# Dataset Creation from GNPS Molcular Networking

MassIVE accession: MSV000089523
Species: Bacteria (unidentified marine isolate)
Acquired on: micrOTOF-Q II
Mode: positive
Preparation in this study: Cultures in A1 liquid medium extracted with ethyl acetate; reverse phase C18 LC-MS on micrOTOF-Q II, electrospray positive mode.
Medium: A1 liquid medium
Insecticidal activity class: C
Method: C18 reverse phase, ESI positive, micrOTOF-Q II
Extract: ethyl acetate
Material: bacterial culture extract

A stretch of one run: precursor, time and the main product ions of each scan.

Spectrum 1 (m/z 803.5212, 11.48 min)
194.098 10
286.067 11
290.165 12
291.160 11
303.201 12
320.245 11
331.256 13
368.209 17
382.199 11
385.248 15
402.260 100
403.091 13
403.276 39
404.262 21
405.220 13
412.292 11
438.188 11
452.199 15
462.269 11
477.289 13
478.122 11
545.153 11

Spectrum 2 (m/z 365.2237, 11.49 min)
91.054 7
93.052 5
94.059 6
95.038 5
109.025 9
110.105 4
113.058 4
119.077 6
120.045 32
121.069 6
136.060 5
169.088 5
262.085 4
314.097 4
328.169 6
330.233 5
333.156 4
339.109 6
345.127 4
348.117 4
363.170 10
365.220 100

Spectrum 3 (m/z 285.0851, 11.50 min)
94.055 9
97.058 9
99.043 9
105.067 35
108.049 18
115.050 8
118.081 8
123.089 9
130.055 15
135.121 13
139.074 10
148.072 10
163.069 8
168.076 9
251.150 11
253.146 8
267.082 100
268.088 14
268.179 10
269.175 18
281.048 8
283.127 9

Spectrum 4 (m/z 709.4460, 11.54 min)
269.120 68
281.143 96
287.162 65
294.158 56
335.221 64
336.301 56
350.154 60
366.130 79
369.145 94
397.267 65
398.180 100
408.120 65
412.323 99
426.168 54
447.239 59
461.111 52
484.465 52
674.256 53
691.283 61
700.944 84
706.432 83
707.397 78

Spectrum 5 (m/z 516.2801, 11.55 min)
105.064 26
158.062 20
261.092 29
271.124 20
282.154 20
293.181 19
297.143 21
316.188 23
373.225 24
377.131 23
384.164 34
408.191 20
428.227 31
444.254 28
462.319 20
479.199 21
481.187 20
496.195 22
497.165 23
498.244 23
500.286 28
514.239 100

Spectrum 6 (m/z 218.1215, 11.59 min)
91.052 58
92.945 13
93.057 27
94.051 45
95.042 18
101.140 5
102.048 56
103.051 69
103.933 22
104.059 42
105.061 39
109.029 100
111.060 53
115.053 38
118.059 40
129.062 63
135.086 57
137.092 34
140.064 28
146.075 43
173.109 22
180.044 27

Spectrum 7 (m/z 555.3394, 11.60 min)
98.061 5
108.044 22
277.102 5
346.154 3
353.086 3
356.225 5
373.181 4
379.154 5
401.235 3
424.272 10
425.305 3
467.156 3
479.139 5
510.239 4
520.214 3
523.308 4
537.292 4
538.236 4
539.141 4
540.334 5
553.313 11
555.337 100

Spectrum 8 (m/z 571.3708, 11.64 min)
91.050 8
108.037 11
122.123 5
136.091 4
278.120 6
295.166 5
296.157 5
307.187 5
321.146 5
321.241 5
329.171 5
346.214 5
357.197 9
358.205 8
381.251 4
385.181 5
400.136 5
412.283 7
526.216 4
557.232 6
569.351 63
571.370 100

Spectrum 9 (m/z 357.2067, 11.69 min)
96.078 25
97.066 31
99.062 24
105.078 58
107.078 38
117.066 26
127.070 28
137.064 24
169.102 24
263.155 27
265.172 23
280.068 24
281.175 23
286.111 23
293.175 30
311.190 100
312.194 35
315.205 26
322.202 26
324.109 25
340.188 26
355.280 24

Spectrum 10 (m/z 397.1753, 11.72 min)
91.050 7
98.091 11
103.051 4
132.061 9
147.091 100
148.091 4
395.241 6

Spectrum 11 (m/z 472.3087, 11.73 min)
95.084 1
96.074 1
98.091 2
105.068 2
119.082 1
131.087 4
132.078 1
133.097 1
263.085 2
320.260 1
324.170 1
339.202 1
366.245 2
386.296 1
408.283 2
417.142 1
442.201 1
453.258 1
456.314 2
470.168 4
470.318 20
472.306 100

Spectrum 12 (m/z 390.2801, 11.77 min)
95.080 1
105.067 1
120.079 14
121.083 3
122.091 2
123.088 1
143.077 1
147.093 1
284.128 1
311.200 1
337.175 1
355.189 1
358.099 1
371.228 2
373.204 1
374.235 1
375.193 1
376.255 1
377.270 1
388.155 1
388.285 2
390.277 100

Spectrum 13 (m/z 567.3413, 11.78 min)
107.077 1
123.075 1
159.087 1
293.206 1
311.106 1
329.217 2
338.243 1
339.202 4
357.204 7
358.200 1
375.219 10
392.258 2
393.250 1
396.269 4
409.264 1
410.266 10
411.279 6
412.282 2
481.308 1
551.291 1
565.224 1
567.341 100

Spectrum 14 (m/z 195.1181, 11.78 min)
86.045 6
91.049 43
92.046 100
95.044 8
98.004 18
98.051 51
105.060 44
108.008 38
109.076 89
137.040 55

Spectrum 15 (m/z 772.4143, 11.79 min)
265.157 6
283.143 4
311.211 6
339.194 13
357.198 5
375.214 15
383.206 6
397.196 100
398.197 89
399.193 11
400.134 7
400.214 6
401.215 5
402.144 7
410.303 14
412.300 6
417.197 8
438.217 5
439.245 8
447.226 6
709.893 5
739.390 4

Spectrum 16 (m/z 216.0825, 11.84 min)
89.034 8
91.047 43
98.082 4
103.042 8
104.044 14
105.076 6
106.038 8
107.052 9
116.045 100
117.056 60
118.061 40
129.045 12
130.054 15
134.053 6
139.112 8
143.071 10
145.072 7
151.116 7
154.064 6
191.081 12

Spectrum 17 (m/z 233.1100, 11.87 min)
91.050 41
92.053 7
102.031 6
105.049 6
115.052 4
116.048 82
117.055 42
118.063 100
119.067 4
120.079 5
128.046 4
129.044 5
130.043 8
145.072 22
191.084 10

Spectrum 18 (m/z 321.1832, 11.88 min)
99.077 29
105.069 19
109.056 27
117.063 31
120.075 56
126.114 43
132.070 21
135.084 23
251.025 23
257.056 24
258.115 21
275.081 27
277.109 26
280.110 21
287.171 26
288.052 28
290.091 41
291.092 41
303.161 38
305.121 23
306.130 23
319.196 100

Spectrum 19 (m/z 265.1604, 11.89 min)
91.048 100
96.084 58
97.056 55
105.059 51
107.026 43
109.082 20
113.033 70
115.058 49
118.062 76
121.041 53
123.054 13
135.039 70
141.123 53
141.953 12
146.831 16
147.033 54
147.128 66
153.033 22
220.098 39
249.138 59
263.163 68

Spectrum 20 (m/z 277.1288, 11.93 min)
96.036 34
102.090 52
103.055 100
105.070 73
109.087 96
110.149 32
115.049 56
116.039 35
120.079 56
135.102 45
163.069 37
206.089 56
226.139 38
275.073 79
275.186 37

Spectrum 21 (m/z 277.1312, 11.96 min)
91.050 60
93.070 35
95.066 8
102.036 41
107.084 44
117.091 54
119.085 36
125.012 43
130.066 100
131.048 37
132.949 47
134.053 31
143.064 36
261.146 38
275.177 77

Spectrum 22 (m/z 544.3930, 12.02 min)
98.089 4
105.062 1
339.209 1
380.327 2
398.340 31
399.341 9
408.148 1
412.328 1
526.176 1
541.311 2
542.297 2
544.392 100

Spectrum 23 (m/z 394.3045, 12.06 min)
98.093 66
99.095 5
121.064 7
126.125 5
136.112 5
150.127 11
151.135 5
322.220 4
350.267 9
351.288 12
364.266 5
366.311 6
377.271 4
378.278 23
379.287 100
380.289 29
381.290 4
392.294 32

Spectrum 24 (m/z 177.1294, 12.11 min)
91.051 46
95.061 18
103.054 25
105.069 100
106.877 6
107.084 37
108.126 10
115.050 21
117.059 10
118.062 31
120.076 15
121.060 28
127.050 18
128.054 15
129.058 20

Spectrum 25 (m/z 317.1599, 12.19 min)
101.057 37
105.041 47
113.055 93
115.061 50
123.016 38
132.065 45
158.057 86
169.112 42
221.068 39
255.097 39
259.117 63
270.070 44
276.114 40
277.079 36
282.217 36
289.109 47
297.195 39
300.147 39
301.035 37
301.173 40
303.130 47
315.156 100

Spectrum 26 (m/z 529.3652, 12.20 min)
107.082 3
256.050 3
272.104 3
278.192 3
279.166 3
296.102 2
304.176 3
361.094 3
367.221 3
368.228 2
379.221 3
396.238 3
440.150 3
465.198 3
484.357 3
510.298 2
511.343 11
512.356 6
513.268 3
526.338 5
527.295 7
529.359 100

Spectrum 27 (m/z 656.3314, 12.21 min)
106.061 4
107.101 4
159.058 4
179.038 5
277.900 4
312.116 6
329.129 4
339.135 18
340.144 5
363.148 6
377.208 5
394.311 14
396.250 4
410.278 7
411.281 15
412.271 6
612.360 9
613.323 7
653.419 5
654.243 7
654.370 9
656.327 100

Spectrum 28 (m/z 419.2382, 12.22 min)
91.049 31
108.059 22
267.181 37
269.173 21
287.065 22
299.092 21
301.167 33
302.098 100
305.187 26
310.122 26
332.025 27
347.189 24
365.210 83
367.220 26
377.113 23
383.219 52
400.118 23
400.325 28
402.250 31
416.345 22
417.180 37
417.355 87

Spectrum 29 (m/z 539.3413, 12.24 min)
91.054 3
105.069 5
131.085 6
148.111 4
257.122 5
284.170 3
302.085 3
305.096 5
311.196 4
338.119 3
350.190 3
371.103 4
375.143 3
384.031 3
396.328 3
438.250 5
456.283 12
520.256 5
521.321 3
536.338 5
537.301 8
539.346 100

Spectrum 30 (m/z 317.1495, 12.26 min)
91.051 50
95.043 11
103.074 10
112.071 15
113.058 69
114.057 10
115.051 10
116.048 17
128.049 12
130.045 10
142.065 10
146.077 12
154.067 100
155.061 68
181.077 65
182.074 15
272.106 11
283.127 13
287.105 12
300.164 12
301.177 11
315.173 15

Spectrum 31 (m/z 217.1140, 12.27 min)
104.054 22
105.052 34
106.065 25
109.099 33
115.056 15
118.043 14
121.070 100
129.058 29
130.058 66
131.049 23
144.111 23
146.073 62
158.057 20
160.065 37
163.114 18

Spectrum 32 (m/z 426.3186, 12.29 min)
95.050 1
98.100 1
99.038 1
121.100 2
125.083 1
274.197 1
280.150 1
296.230 1
308.067 1
310.255 1
313.152 1
323.112 1
338.242 3
351.121 2
407.277 2
408.275 3
409.174 1
409.326 1
410.154 5
410.289 2
424.310 2
426.318 100

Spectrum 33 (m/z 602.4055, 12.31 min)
97.058 2
98.087 3
105.072 4
109.095 5
115.048 2
132.085 2
191.069 2
288.120 3
290.110 2
294.059 2
296.139 3
377.245 2
385.219 3
398.351 9
427.161 2
447.154 3
542.371 3
569.271 3
582.208 3
588.340 3
600.362 7
602.401 100

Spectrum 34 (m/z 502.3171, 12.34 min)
85.994 35
100.072 100
101.060 36
107.076 32
109.068 53
132.096 31
274.079 49
282.161 46
293.184 56
303.165 60
312.138 42
330.167 31
359.223 45
369.186 37
415.199 39
428.208 40
449.272 47
467.246 47
479.192 59
499.281 31
500.259 43
500.362 56

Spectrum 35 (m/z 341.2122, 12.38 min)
105.062 45
131.070 45
143.083 44
177.057 31
267.171 47
269.121 49
279.081 100
280.088 30
285.212 48
294.096 27
295.130 42
306.186 47
307.200 48
309.114 66
310.149 90
312.124 49
321.080 26
322.109 35
323.165 60
326.206 27
327.298 45
339.183 69

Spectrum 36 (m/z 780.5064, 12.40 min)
315.205 4
333.230 10
334.223 7
341.215 4
351.232 13
352.234 7
368.258 20
377.234 26
378.240 8
386.268 14
404.279 100
405.283 34
406.289 6
780.509 6

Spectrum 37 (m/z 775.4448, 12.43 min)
267.168 7
351.229 4
399.212 100
400.215 42
404.288 13
417.234 8
440.247 12
775.438 18

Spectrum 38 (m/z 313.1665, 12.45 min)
91.050 100
97.064 24
101.063 23
102.024 26
104.045 24
107.041 33
121.048 27
125.053 21
127.077 21
128.043 25
130.067 27
137.058 19
160.022 19
161.051 28
178.084 27
217.937 19
249.092 21
282.117 27
290.177 30
294.131 36
297.032 18
311.164 47

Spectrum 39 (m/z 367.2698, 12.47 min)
93.066 24
95.076 24
96.036 56
97.061 34
104.054 25
105.075 25
106.066 27
107.082 31
115.050 33
126.057 33
146.099 32
259.142 24
280.096 26
292.153 34
302.246 30
317.259 30
319.098 24
333.214 27
335.163 30
339.972 36
349.232 86
365.222 100

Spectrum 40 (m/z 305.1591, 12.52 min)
87.047 22
97.060 19
101.056 100
103.043 14
105.035 16
105.087 16
107.040 17
110.052 14
117.096 17
120.077 38
128.061 14
130.064 19
145.078 15
258.165 18
260.165 25
273.116 13
274.075 19
279.079 16
286.155 12
288.172 75
289.129 26
303.203 30

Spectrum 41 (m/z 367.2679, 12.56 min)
94.070 35
96.045 64
100.043 33
117.093 93
133.081 36
136.033 38
138.071 36
147.117 33
269.125 37
278.215 39
291.040 33
292.166 48
298.121 35
308.138 34
313.174 100
319.069 35
323.242 35
331.216 58
348.229 34
349.174 53
351.178 47
365.197 60

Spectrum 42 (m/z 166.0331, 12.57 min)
97.002 15
104.052 9
105.068 100
106.068 21
107.071 20
108.047 15
121.002 18
122.052 33
139.090 5
160.908 9
166.032 17

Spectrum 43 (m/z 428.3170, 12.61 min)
96.077 1
98.090 2
105.061 1
107.082 1
118.070 1
119.074 1
120.038 1
131.071 1
280.197 1
294.217 1
301.156 2
311.143 1
354.262 1
359.220 1
398.344 4
399.141 3
400.331 1
410.268 2
413.256 1
425.934 1
426.302 6
428.318 100

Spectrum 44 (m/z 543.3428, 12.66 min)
97.053 2
98.090 3
105.051 2
111.018 2
121.103 3
134.091 3
289.080 2
293.148 2
296.104 2
317.187 2
340.146 2
352.225 2
355.109 2
396.334 4
400.363 3
414.284 5
464.155 4
482.329 2
525.323 2
540.316 3
541.334 4
543.341 100

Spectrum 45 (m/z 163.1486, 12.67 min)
102.041 15
105.065 100
105.849 6
106.059 6
114.904 4
122.058 13

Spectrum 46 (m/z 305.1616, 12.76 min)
91.049 5
101.057 100
102.058 7
105.067 7
130.062 4
131.083 5
260.177 24
261.168 5
267.126 9
286.150 9
287.128 4
288.169 52
289.192 8
303.202 10
305.159 7

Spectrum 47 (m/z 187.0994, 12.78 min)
98.934 5
102.044 100
104.043 5
105.050 16
115.056 32
118.070 20
126.837 6
127.057 20
128.044 30
129.047 45
130.066 18
142.061 16
146.056 17
158.124 17
160.087 19
161.037 6
162.135 7
173.076 22

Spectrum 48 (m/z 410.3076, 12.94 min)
98.098 1
114.084 1
124.105 1
135.116 1
147.081 1
148.101 1
150.128 2
267.081 2
322.299 1
336.235 1
350.229 1
376.292 1
377.282 2
378.112 1
379.283 1
392.300 4
393.293 2
395.279 2
396.321 5
397.333 2
408.315 3
410.304 100

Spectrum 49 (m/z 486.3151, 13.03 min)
105.063 26
107.085 27
108.037 23
116.053 28
120.073 31
251.187 27
281.119 30
314.123 23
320.309 26
336.230 30
349.194 35
352.179 32
380.423 24
396.332 51
397.170 41
422.169 33
425.207 26
430.498 26
440.155 32
455.263 25
469.294 31
484.270 100

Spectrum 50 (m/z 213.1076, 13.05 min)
91.050 78
95.007 16
95.092 28
101.996 23
103.052 92
104.046 58
105.029 72
108.112 19
113.003 21
115.054 100
116.060 21
117.060 23
118.070 25
119.043 20
121.058 25
125.033 22
128.054 35
139.083 20
140.038 17
142.057 20
146.057 25
185.108 20

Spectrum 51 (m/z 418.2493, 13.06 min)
91.051 100
99.086 11
101.051 11
105.066 12
119.084 22
127.008 11
133.126 15
143.077 13
163.078 26
265.104 14
302.097 24
313.217 15
333.238 15
345.192 14
361.230 15
363.206 19
382.283 33
385.236 12
398.141 11
398.334 36
401.217 15
416.347 49

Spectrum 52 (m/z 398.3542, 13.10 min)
98.093 47
99.096 5
396.326 100

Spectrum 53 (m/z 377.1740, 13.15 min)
103.056 12
107.091 23
110.079 13
131.082 15
133.097 13
253.167 11
267.179 17
276.092 12
285.189 16
295.203 43
296.203 20
313.215 51
314.220 14
323.223 40
324.199 19
331.221 16
332.207 16
341.237 100
357.237 12
359.234 29
360.087 11
375.198 14

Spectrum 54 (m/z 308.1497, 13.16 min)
105.032 100
106.036 11
290.139 18

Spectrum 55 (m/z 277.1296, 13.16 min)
99.989 66
103.046 55
105.024 19
112.062 69
113.960 42
117.069 50
120.035 62
123.140 42
129.064 47
133.102 57
158.062 72
218.095 51
220.939 77
257.181 72
258.079 28
261.113 100
275.129 49
275.216 61

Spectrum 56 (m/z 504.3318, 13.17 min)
100.071 45
281.037 17
287.167 30
298.131 18
333.215 44
334.227 25
351.228 21
354.234 17
359.171 17
374.129 21
380.242 19
396.192 17
450.327 19
468.316 100
469.315 66
470.310 28
486.313 36
487.153 17
487.319 25
489.296 16
501.297 19
502.304 37

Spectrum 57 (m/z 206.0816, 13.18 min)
93.051 91
102.045 55
105.025 83
107.067 40
109.075 19
120.082 100
129.074 60
130.054 6
133.050 30
134.085 38
135.123 38
193.004 22

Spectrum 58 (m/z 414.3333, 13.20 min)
98.091 10
99.101 2
131.079 2
260.244 2
380.204 2
396.311 3
397.295 2
412.096 2
412.317 36
414.335 100

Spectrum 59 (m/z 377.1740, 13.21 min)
97.063 12
101.056 27
105.062 23
107.082 38
109.090 16
110.056 14
121.087 12
267.177 16
285.216 15
295.208 48
296.206 16
297.218 15
313.206 32
314.220 18
323.218 36
324.208 20
325.220 14
341.225 100
342.214 25
357.199 12
359.215 40
360.232 23

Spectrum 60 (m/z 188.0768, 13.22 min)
89.033 6
102.041 100
103.047 23
105.039 8
106.061 5
107.097 6
117.057 28
118.065 11
128.047 10
129.051 27
130.065 5
133.054 9
145.068 7
160.073 6
188.076 11

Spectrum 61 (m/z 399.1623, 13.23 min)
98.093 26
99.098 5
295.116 15
299.109 9
313.125 10
396.325 11
397.329 100
399.161 91

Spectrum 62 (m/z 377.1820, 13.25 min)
91.050 9
101.056 69
105.066 36
107.079 10
109.098 10
121.081 7
267.205 14
277.188 12
278.187 7
285.220 9
295.206 100
296.206 26
313.213 35
314.235 7
323.200 57
324.199 7
331.226 9
341.216 53
342.224 17
343.218 9
359.215 43
375.262 7

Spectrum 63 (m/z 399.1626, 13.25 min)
98.092 23
295.115 13
296.112 2
299.110 5
313.124 10
396.321 8
397.327 57
399.163 100
